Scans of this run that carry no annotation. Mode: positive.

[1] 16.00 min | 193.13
• 119.037 = 125
• 126.072 = 73
• 137.165 = 95
• 147.145 = 92
• 149.116 = 71
• 164.923 = 329
• 166.037 = 436
• 174.025 = 999
• 175.047 = 430
• 186.937 = 93

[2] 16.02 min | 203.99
• 84.895 = 183
• 133.121 = 251
• 146.923 = 349
• 156.820 = 596
• 158.168 = 336
• 159.170 = 396
• 165.149 = 223
• 185.126 = 575
• 185.945 = 317
• 187.014 = 999

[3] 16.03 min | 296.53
• 123.028 = 231
• 137.047 = 162
• 138.963 = 223
• 167.174 = 510
• 188.922 = 205
• 240.986 = 360
• 261.200 = 288
• 270.281 = 168
• 279.344 = 999
• 281.119 = 710

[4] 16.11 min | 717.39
• 533.531 = 185
• 645.275 = 150
• 656.487 = 230
• 657.397 = 999
• 658.456 = 213
• 659.416 = 240
• 687.981 = 126
• 696.929 = 181
• 698.620 = 278
• 715.406 = 131

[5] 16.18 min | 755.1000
• 571.546 = 193
• 572.433 = 110
• 591.367 = 105
• 630.555 = 297
• 631.628 = 665
• 694.300 = 116
• 695.379 = 999
• 696.616 = 474
• 711.174 = 117
• 736.255 = 150

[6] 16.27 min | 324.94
• 193.094 = 118
• 244.882 = 519
• 245.783 = 360
• 253.733 = 488
• 280.288 = 178
• 281.342 = 163
• 293.224 = 256
• 294.341 = 999
• 303.235 = 178
• 307.127 = 569

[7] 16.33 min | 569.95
• 407.141 = 170
• 435.942 = 186
• 494.894 = 999
• 495.998 = 291
• 509.338 = 281
• 510.185 = 181
• 511.080 = 324
• 523.262 = 458
• 550.368 = 317
• 551.761 = 572

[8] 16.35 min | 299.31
• 104.105 = 378
• 123.042 = 659
• 168.084 = 422
• 223.903 = 474
• 240.043 = 459
• 266.090 = 376
• 270.312 = 359
• 271.117 = 726
• 281.218 = 999
• 283.237 = 494

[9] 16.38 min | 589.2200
• 318.345 = 172
• 447.374 = 152
• 528.558 = 198
• 529.363 = 999
• 530.573 = 174
• 542.380 = 337
• 544.330 = 348
• 545.262 = 271
• 570.472 = 883
• 571.603 = 470

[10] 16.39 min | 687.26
• 293.707 = 299
• 403.862 = 306
• 503.451 = 477
• 544.911 = 342
• 627.345 = 999
• 628.561 = 781
• 629.368 = 927
• 645.200 = 303
• 668.481 = 637
• 669.560 = 675

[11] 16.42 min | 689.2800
• 469.167 = 219
• 505.728 = 228
• 623.094 = 200
• 629.475 = 999
• 630.394 = 204
• 631.388 = 425
• 632.829 = 263
• 644.489 = 247
• 670.439 = 224
• 671.547 = 205

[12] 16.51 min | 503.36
• 361.181 = 252
• 371.203 = 189
• 377.076 = 589
• 391.112 = 231
• 443.333 = 999
• 444.215 = 507
• 445.305 = 244
• 459.298 = 261
• 484.325 = 206
• 485.398 = 323

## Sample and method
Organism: Mus musculus
MS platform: LTQ FT
Material: motor pool tissue section
Project: mouse embryo tissue section nanoDESI data dependent collection
